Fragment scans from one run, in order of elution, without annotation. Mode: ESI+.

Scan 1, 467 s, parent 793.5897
dominant (>70%): m/z 793.5878
major (30-70%): m/z 775.5801
minor (10-30%): m/z 301.1410 776.5800 625.4362 557.3740 284.1353 216.0699 283.1276 761.5630 489.3038 248.0629 233.0771 505.3299

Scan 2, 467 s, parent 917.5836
dominant (>70%): m/z 551.2664
major (30-70%): m/z 552.2677 917.5851 639.2824
minor (10-30%): m/z 640.2845 553.2731 607.2618 830.5842
trace (<10%): m/z 641.2819 886.5601 885.5535 580.2598 579.2585 831.5768

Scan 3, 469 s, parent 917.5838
dominant (>70%): m/z 551.2640 917.5833 639.2837
major (30-70%): m/z 552.2690 640.2862
minor (10-30%): m/z 885.5595 579.2601 607.2569 553.2767 886.5594 580.2645
trace (<10%): m/z 641.2851 638.2744 830.5777

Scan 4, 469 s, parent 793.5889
dominant (>70%): m/z 793.5901
major (30-70%): m/z 775.5785
minor (10-30%): m/z 283.1279 776.5817 216.0704 489.3063 557.3680 625.4333 369.2058 437.2720 351.1960 693.4993 301.1423 284.1354

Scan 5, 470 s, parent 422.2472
dominant (>70%): m/z 114.1008
minor (10-30%): m/z 422.2446
trace (<10%): m/z 166.1018 100.0826 193.0640 420.2709 115.1054 375.2005 239.0716 419.2974

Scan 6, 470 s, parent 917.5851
dominant (>70%): m/z 917.5842 639.2822
major (30-70%): m/z 551.2640 579.2589 552.2695 885.5564 640.2858
minor (10-30%): m/z 607.2560 886.5634 580.2639 565.2457 553.2737
trace (<10%): m/z 606.2448 608.2583

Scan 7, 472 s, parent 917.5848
dominant (>70%): m/z 917.5836 639.2814
major (30-70%): m/z 579.2599 885.5558 640.2863
minor (10-30%): m/z 607.2550 552.2708 886.5634 551.2626 580.2632 565.2441 608.2559
trace (<10%): m/z 799.5572 606.2490

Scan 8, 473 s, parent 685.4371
dominant (>70%): m/z 685.4373
trace (<10%): m/z 683.5348

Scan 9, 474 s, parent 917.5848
dominant (>70%): m/z 917.5835 639.2817
major (30-70%): m/z 885.5572 579.2592
minor (10-30%): m/z 640.2855 607.2554 886.5602 580.2642 552.2703 565.2449 608.2597
trace (<10%): m/z 551.2642 799.5565 887.5647

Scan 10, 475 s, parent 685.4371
dominant (>70%): m/z 685.4364
trace (<10%): m/z 683.5207

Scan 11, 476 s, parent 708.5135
dominant (>70%): m/z 607.3896 495.2625 551.3270 663.4562
major (30-70%): m/z 664.4568 608.3934 552.3316
minor (10-30%): m/z 496.2647 439.1994 665.4645
trace (<10%): m/z 609.3921 553.3348 440.1969 497.2619

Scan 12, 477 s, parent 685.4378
dominant (>70%): m/z 685.4372
trace (<10%): m/z 683.5247

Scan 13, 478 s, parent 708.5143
dominant (>70%): m/z 551.3259 495.2628 607.3912
major (30-70%): m/z 663.4540 608.3953 552.3297 664.4583
minor (10-30%): m/z 496.2665 439.1965
trace (<10%): m/z 609.4007 665.4638 553.3322 440.2048 497.2652

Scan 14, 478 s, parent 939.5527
dominant (>70%): m/z 629.2242
major (30-70%): m/z 601.2283 630.2285 602.2300
minor (10-30%): m/z 574.2391 543.2197 631.2294 603.2330 575.2386 661.2469 660.2411
trace (<10%): m/z 544.2206 604.2349 662.2487

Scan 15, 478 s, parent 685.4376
dominant (>70%): m/z 685.4371

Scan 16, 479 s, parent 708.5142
dominant (>70%): m/z 551.3263 607.3906 495.2620 663.4540
major (30-70%): m/z 608.3931 552.3297 664.4590
minor (10-30%): m/z 496.2677 439.1983
trace (<10%): m/z 553.3345 665.4587 609.3965 440.2031 497.2702

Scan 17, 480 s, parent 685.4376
dominant (>70%): m/z 685.4377

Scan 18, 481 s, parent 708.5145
dominant (>70%): m/z 607.3909 551.3269 495.2629
major (30-70%): m/z 663.4543 608.3951 552.3314 664.4602
minor (10-30%): m/z 496.2677 439.1981
trace (<10%): m/z 553.3347 609.3988 497.2694 665.4615 440.1972

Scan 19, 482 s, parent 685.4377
dominant (>70%): m/z 685.4376

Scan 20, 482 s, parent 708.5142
dominant (>70%): m/z 551.3276 607.3907 495.2634 663.4545
major (30-70%): m/z 608.3943 552.3296
minor (10-30%): m/z 664.4594 496.2664 439.1977
trace (<10%): m/z 609.4001 553.3340 665.4644 497.2701 440.2036

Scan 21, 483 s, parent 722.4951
dominant (>70%): m/z 685.4373
minor (10-30%): m/z 686.4413 551.3271 607.3904 495.2629
trace (<10%): m/z 663.4537 552.3314 608.3934 496.2657 664.4581 439.1986 687.4412 703.4468 609.3979

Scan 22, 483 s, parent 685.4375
dominant (>70%): m/z 685.4374

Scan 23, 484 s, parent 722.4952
dominant (>70%): m/z 685.4372
major (30-70%): m/z 686.4423
minor (10-30%): m/z 551.3266
trace (<10%): m/z 495.2634 607.3912 663.4544 608.3934 552.3315 496.2682 439.1979 687.4391 664.4579 703.4478

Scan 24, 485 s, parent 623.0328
dominant (>70%): m/z 623.0322 540.0045
major (30-70%): m/z 477.9852
minor (10-30%): m/z 558.0149 393.9648 475.9905 455.9814 331.9438 415.9639 413.9709
trace (<10%): m/z 541.0053 351.9505 289.9326 329.9491

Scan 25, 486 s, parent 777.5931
dominant (>70%): m/z 777.5930
major (30-70%): m/z 775.5782
trace (<10%): m/z 216.0691 311.2813 162.0172 383.1241 194.0066 775.5078

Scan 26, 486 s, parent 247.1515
dominant (>70%): m/z 124.0603
major (30-70%): m/z 148.0632
minor (10-30%): m/z 165.0904
trace (<10%): m/z 125.0643 83.0283 107.0319 189.0935

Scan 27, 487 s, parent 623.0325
dominant (>70%): m/z 623.0308 540.0043
minor (10-30%): m/z 558.0156 477.9875 455.9819 393.9637 475.9893 415.9682 413.9713 541.0083
trace (<10%): m/z 331.9440 289.9306 457.9791 559.0227

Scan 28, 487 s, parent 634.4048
dominant (>70%): m/z 634.4042
major (30-70%): m/z 225.0567 352.1635
minor (10-30%): m/z 479.2717 210.1313 353.1619
trace (<10%): m/z 232.1142 480.2645 156.1145 226.0613 355.1188

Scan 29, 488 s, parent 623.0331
dominant (>70%): m/z 623.0315 540.0040
major (30-70%): m/z 477.9850 558.0150
minor (10-30%): m/z 393.9651 475.9890 455.9837 331.9439 415.9657 541.0070
trace (<10%): m/z 413.9699 351.9536 289.9329 478.9873

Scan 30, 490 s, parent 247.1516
dominant (>70%): m/z 124.0609
minor (10-30%): m/z 148.0647 125.0628
trace (<10%): m/z 165.0916 149.0646 189.0931 83.0294 107.0293

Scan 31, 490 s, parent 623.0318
dominant (>70%): m/z 623.0316 540.0042
major (30-70%): m/z 477.9839
minor (10-30%): m/z 558.0139 393.9631 455.9846 415.9673 475.9900
trace (<10%): m/z 413.9710 541.0089 331.9427 289.9314 351.9524 457.9760

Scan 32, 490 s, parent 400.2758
dominant (>70%): m/z 400.2750
trace (<10%): m/z 181.0634

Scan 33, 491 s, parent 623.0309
dominant (>70%): m/z 623.0317 540.0035
major (30-70%): m/z 477.9858 558.0123
minor (10-30%): m/z 455.9853 393.9662 475.9883 415.9662 331.9422 413.9707
trace (<10%): m/z 351.9512 289.9325 541.0042 457.9781

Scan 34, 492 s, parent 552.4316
dominant (>70%): m/z 550.6259 205.1395
major (30-70%): m/z 472.3669 336.2321 157.0788 171.0948 119.0592
minor (10-30%): m/z 197.1138 459.3571 195.0968 161.1100 121.0741 473.3694 185.1133

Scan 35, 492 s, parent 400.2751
dominant (>70%): m/z 400.2760
trace (<10%): m/z 130.0958 123.0167

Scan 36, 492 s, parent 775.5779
dominant (>70%): m/z 775.5771
trace (<10%): m/z 216.0703 497.2230 773.6049 248.0636 215.0601 504.4789 693.4388 123.0134 498.2224 465.1982 194.0094 196.9721

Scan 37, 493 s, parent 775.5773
dominant (>70%): m/z 775.5782
trace (<10%): m/z 497.2275 216.0698 415.1396 383.1153 773.5626 248.0598 284.1331 498.2185 299.0502 772.7646 355.0617 465.1921 416.1412

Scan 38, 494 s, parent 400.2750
dominant (>70%): m/z 400.2754
trace (<10%): m/z 165.0285

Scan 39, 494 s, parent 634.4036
dominant (>70%): m/z 634.4057
major (30-70%): m/z 225.0561 352.1646
minor (10-30%): m/z 479.2697 210.1293
trace (<10%): m/z 353.1702 232.1149 226.0630 480.2803 124.9963 211.1381 355.1145 334.1548 631.5179

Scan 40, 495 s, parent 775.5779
dominant (>70%): m/z 775.5787
trace (<10%): m/z 773.5902 415.1412 497.2302 216.0704 504.4823 693.4565 248.0619 369.0979 123.0159 283.1271 694.4452 467.2030

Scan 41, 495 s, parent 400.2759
dominant (>70%): m/z 400.2760
minor (10-30%): m/z 399.3027
trace (<10%): m/z 399.2639 400.1862

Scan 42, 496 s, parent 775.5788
dominant (>70%): m/z 775.5791
trace (<10%): m/z 415.1419 216.0702 773.6007 693.4456 284.1390 248.0649 299.0493 498.2259 283.1270 497.2098 215.0583 773.5203

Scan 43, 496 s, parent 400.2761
dominant (>70%): m/z 400.2759
minor (10-30%): m/z 399.3035

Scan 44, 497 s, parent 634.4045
dominant (>70%): m/z 634.4051
major (30-70%): m/z 225.0567 352.1644 479.2717
minor (10-30%): m/z 210.1306 353.1675 480.2724 226.0594
trace (<10%): m/z 355.1186 632.4597 232.1152 250.1299

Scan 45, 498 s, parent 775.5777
dominant (>70%): m/z 775.5774
trace (<10%): m/z 216.0699 415.1469 497.2226 693.4551 284.1343 499.2295 773.5900 185.9925 248.0654 339.1206 162.0192 137.0336 706.4802

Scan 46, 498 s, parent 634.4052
dominant (>70%): m/z 634.4053
major (30-70%): m/z 352.1635 225.0560
minor (10-30%): m/z 479.2719 210.1301
trace (<10%): m/z 232.1160 353.1712 480.2735 355.1216 312.1737 631.4944 156.1161 226.0598 365.1922

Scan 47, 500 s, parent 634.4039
dominant (>70%): m/z 634.4053
major (30-70%): m/z 352.1629 225.0553 479.2706
minor (10-30%): m/z 210.1313 353.1670
trace (<10%): m/z 480.2775 226.0621 232.1177 359.1505 631.4324 377.2336 123.0159 632.6306

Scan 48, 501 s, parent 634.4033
dominant (>70%): m/z 634.4043
major (30-70%): m/z 352.1639 225.0568
minor (10-30%): m/z 479.2722
trace (<10%): m/z 210.1312 480.2785 353.1693 232.1179 239.0737 631.4917 359.1550 631.5290 312.1689 226.0602

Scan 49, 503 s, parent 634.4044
dominant (>70%): m/z 634.4053
major (30-70%): m/z 352.1648 225.0570
minor (10-30%): m/z 479.2705 210.1325
trace (<10%): m/z 232.1162 353.1614 226.0637 480.2711 227.0635 211.1322 283.1133 631.4767 481.2665

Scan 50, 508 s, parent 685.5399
dominant (>70%): m/z 685.5400
trace (<10%): m/z 683.5580 683.5036 683.4595

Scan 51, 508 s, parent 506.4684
dominant (>70%): m/z 506.4685
trace (<10%): m/z 503.3196 503.3586 237.0950 364.2903

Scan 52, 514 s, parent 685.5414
dominant (>70%): m/z 685.5391
trace (<10%): m/z 683.5866 559.3917 683.5281 683.4269

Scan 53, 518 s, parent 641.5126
dominant (>70%): m/z 641.5125
trace (<10%): m/z 639.4044 211.0761 639.4537 639.3685

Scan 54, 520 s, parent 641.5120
dominant (>70%): m/z 641.5122
trace (<10%): m/z 639.4045 639.5551 638.5459 249.0932

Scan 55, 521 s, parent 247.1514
dominant (>70%): m/z 124.0605
minor (10-30%): m/z 148.0629 107.0320
trace (<10%): m/z 125.0630 165.0904 166.0945 149.0645 83.0295 189.0943 136.0626

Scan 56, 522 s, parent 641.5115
dominant (>70%): m/z 641.5106
trace (<10%): m/z 639.4171 638.5204 639.5545 639.2720

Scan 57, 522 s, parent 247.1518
dominant (>70%): m/z 124.0609
minor (10-30%): m/z 148.0641 107.0314
trace (<10%): m/z 165.0911 125.0627 83.0286

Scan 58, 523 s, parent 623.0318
dominant (>70%): m/z 623.0324 540.0029
major (30-70%): m/z 558.0166
minor (10-30%): m/z 477.9865 455.9814 475.9882 393.9633 413.9705 331.9424 351.9480 541.0123
trace (<10%): m/z 415.9628 602.0255 291.9273

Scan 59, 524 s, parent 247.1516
dominant (>70%): m/z 124.0609
major (30-70%): m/z 148.0635
minor (10-30%): m/z 125.0639
trace (<10%): m/z 107.0313 165.0915 149.0638 189.1029 83.0293

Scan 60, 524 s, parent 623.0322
dominant (>70%): m/z 623.0328 540.0040
major (30-70%): m/z 477.9872
minor (10-30%): m/z 558.0157 455.9816 393.9663 475.9893 415.9633
trace (<10%): m/z 351.9497 541.0061 457.9778 413.9722 331.9435 290.9191

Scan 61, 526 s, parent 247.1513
dominant (>70%): m/z 124.0608
major (30-70%): m/z 148.0633
minor (10-30%): m/z 125.0639 107.0319
trace (<10%): m/z 165.0913 83.0295 189.0945 149.0672

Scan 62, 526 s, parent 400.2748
dominant (>70%): m/z 400.2754
minor (10-30%): m/z 399.2979
trace (<10%): m/z 399.2627

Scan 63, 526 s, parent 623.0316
dominant (>70%): m/z 540.0040 623.0320
major (30-70%): m/z 477.9854 558.0137
minor (10-30%): m/z 455.9824 475.9887 393.9629 331.9428 415.9673 413.9714 541.0051
trace (<10%): m/z 351.9491 373.9564 289.9309

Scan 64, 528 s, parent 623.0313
dominant (>70%): m/z 623.0328 540.0038
major (30-70%): m/z 558.0151 477.9846
minor (10-30%): m/z 475.9877 393.9641 541.0070 413.9681 455.9821 331.9432
trace (<10%): m/z 415.9659 478.9848 311.9369 352.9342

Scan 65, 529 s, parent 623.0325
dominant (>70%): m/z 623.0329 540.0038
major (30-70%): m/z 477.9855 558.0147
minor (10-30%): m/z 475.9912 455.9814 393.9639 413.9675 415.9674 541.0062 331.9451 351.9516
trace (<10%): m/z 289.9308 395.9576

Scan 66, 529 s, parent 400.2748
dominant (>70%): m/z 400.2755
trace (<10%): m/z 90.9472 398.2586

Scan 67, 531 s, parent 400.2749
dominant (>70%): m/z 400.2749
trace (<10%): m/z 226.9351 90.9470 100.0825 71.9453 364.3162

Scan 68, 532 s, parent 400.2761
dominant (>70%): m/z 400.2764
minor (10-30%): m/z 399.3031
trace (<10%): m/z 399.2611

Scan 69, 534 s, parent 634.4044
dominant (>70%): m/z 634.4062
major (30-70%): m/z 225.0565 352.1634 479.2684
minor (10-30%): m/z 210.1323 353.1697
trace (<10%): m/z 480.2705 226.0593 631.4453 124.9954 239.0819 211.1346 232.1124 632.3636

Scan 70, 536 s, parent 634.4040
dominant (>70%): m/z 634.4036
major (30-70%): m/z 352.1648 225.0559
minor (10-30%): m/z 479.2682 210.1335 353.1665
trace (<10%): m/z 226.0594 232.1142 480.2767 158.9426 211.1307 250.1293 275.1567 349.1892

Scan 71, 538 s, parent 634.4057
dominant (>70%): m/z 634.4008
major (30-70%): m/z 225.0575 352.1665
minor (10-30%): m/z 479.2684 210.1298
trace (<10%): m/z 353.1692 232.1113 226.0576 480.2758 354.1715 239.0728 301.1546 123.0174 365.1928

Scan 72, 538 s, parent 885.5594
dominant (>70%): m/z 591.2586
major (30-70%): m/z 609.2690 592.2629
minor (10-30%): m/z 610.2748 885.5552 593.2603 531.2398
trace (<10%): m/z 608.2607 549.2482 867.5508 532.2366 611.2784 560.2310 548.2396

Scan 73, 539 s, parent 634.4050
dominant (>70%): m/z 634.4041
major (30-70%): m/z 225.0570 352.1621
minor (10-30%): m/z 210.1317 479.2666 226.0582
trace (<10%): m/z 480.2713 353.1639 232.1110 351.1708 365.1962 207.9418 211.1347 158.9417

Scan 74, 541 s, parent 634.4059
dominant (>70%): m/z 634.4052
major (30-70%): m/z 225.0564 352.1665
minor (10-30%): m/z 479.2680 353.1665 210.1320 480.2710
trace (<10%): m/z 158.9404 226.9329 211.1357 156.1167 232.1142 250.1243 631.4882

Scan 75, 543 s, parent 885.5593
dominant (>70%): m/z 591.2590
major (30-70%): m/z 609.2701 592.2629
minor (10-30%): m/z 885.5578 608.2651 610.2735 549.2482 867.5424
trace (<10%): m/z 531.2357 593.2661 559.2334 868.5452 532.2419 590.2529

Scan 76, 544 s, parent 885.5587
dominant (>70%): m/z 591.2596
major (30-70%): m/z 609.2703 592.2631
minor (10-30%): m/z 885.5576 610.2727 608.2660 531.2368 867.5468
trace (<10%): m/z 549.2482 559.2318 593.2686 611.2756 532.2396 868.5536

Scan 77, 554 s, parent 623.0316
dominant (>70%): m/z 540.0044 623.0324
major (30-70%): m/z 477.9850
minor (10-30%): m/z 558.0150 455.9844 393.9631 475.9918 415.9674
trace (<10%): m/z 413.9697 331.9438 541.0063 351.9515 559.0174 333.9405

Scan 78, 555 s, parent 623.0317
dominant (>70%): m/z 623.0316 540.0043
major (30-70%): m/z 477.9854
minor (10-30%): m/z 558.0145 475.9906 393.9642 455.9824 413.9712 331.9433 415.9666
trace (<10%): m/z 541.0049 351.9511 289.9322 353.9481

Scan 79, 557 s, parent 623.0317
dominant (>70%): m/z 623.0317 540.0045
minor (10-30%): m/z 477.9857 558.0163 393.9650 475.9897 455.9825 413.9698 415.9676
trace (<10%): m/z 331.9424 541.0062 351.9502 457.9798 289.9305

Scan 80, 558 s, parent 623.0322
dominant (>70%): m/z 623.0318 540.0045
major (30-70%): m/z 477.9856
minor (10-30%): m/z 558.0143 475.9900 393.9637 455.9823 415.9662 413.9697
trace (<10%): m/z 331.9422 541.0060 351.9507 289.9313 457.9817

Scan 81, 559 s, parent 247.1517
dominant (>70%): m/z 124.0606
minor (10-30%): m/z 148.0631 165.0909
trace (<10%): m/z 107.0320 125.0633 83.0292 149.0634 136.0382 189.0958

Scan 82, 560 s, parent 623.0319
dominant (>70%): m/z 623.0314 540.0035
major (30-70%): m/z 477.9853
minor (10-30%): m/z 558.0150 393.9622 475.9906 455.9814 415.9662 331.9436
trace (<10%): m/z 413.9696 541.0049 351.9502 289.9301 290.9166

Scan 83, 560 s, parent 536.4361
dominant (>70%): m/z 444.3695 119.0591 171.0956 157.0776
major (30-70%): m/z 133.0755 145.0773 121.0741 209.1149 159.0950 173.1118 147.0926 175.1268 197.1141 95.0554

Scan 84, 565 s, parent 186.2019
dominant (>70%): m/z 186.2011
minor (10-30%): m/z 74.0626
trace (<10%): m/z 142.1354

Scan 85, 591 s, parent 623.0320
dominant (>70%): m/z 623.0320 540.0037
major (30-70%): m/z 477.9857 558.0153
minor (10-30%): m/z 393.9634 475.9901 455.9835 413.9710 415.9668 331.9436 541.0075
trace (<10%): m/z 351.9512 457.9785 289.9312

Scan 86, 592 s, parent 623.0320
dominant (>70%): m/z 623.0320 540.0040
major (30-70%): m/z 477.9852
minor (10-30%): m/z 558.0149 475.9900 393.9637 455.9827 413.9701 415.9664 331.9435
trace (<10%): m/z 541.0073 351.9510 289.9316 457.9777

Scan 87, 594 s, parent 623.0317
dominant (>70%): m/z 623.0320 540.0038
major (30-70%): m/z 477.9849 558.0154
minor (10-30%): m/z 475.9893 393.9634 455.9830 413.9709 331.9438 415.9662
trace (<10%): m/z 541.0060 351.9513 289.9307 457.9788

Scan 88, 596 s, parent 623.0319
dominant (>70%): m/z 623.0319 540.0039
major (30-70%): m/z 477.9853 558.0151
minor (10-30%): m/z 393.9640 475.9893 455.9831 413.9702 415.9669 331.9441 541.0066
trace (<10%): m/z 351.9507 289.9313 457.9790

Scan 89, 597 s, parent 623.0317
dominant (>70%): m/z 623.0317 540.0040
major (30-70%): m/z 477.9858 558.0150
minor (10-30%): m/z 393.9634 475.9899 455.9828 415.9663 413.9706 331.9440 541.0070
trace (<10%): m/z 351.9509 457.9789 289.9313

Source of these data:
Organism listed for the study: Moorena bouillonii
Instrument: impact HD
Material: cyanobacterial biomass
Extract: dichloromethane-methanol (2:1)
Setting: Red Sea
Latitude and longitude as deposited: 27.35 N, 33.91 E
Project: Moorena bouillonii extracts
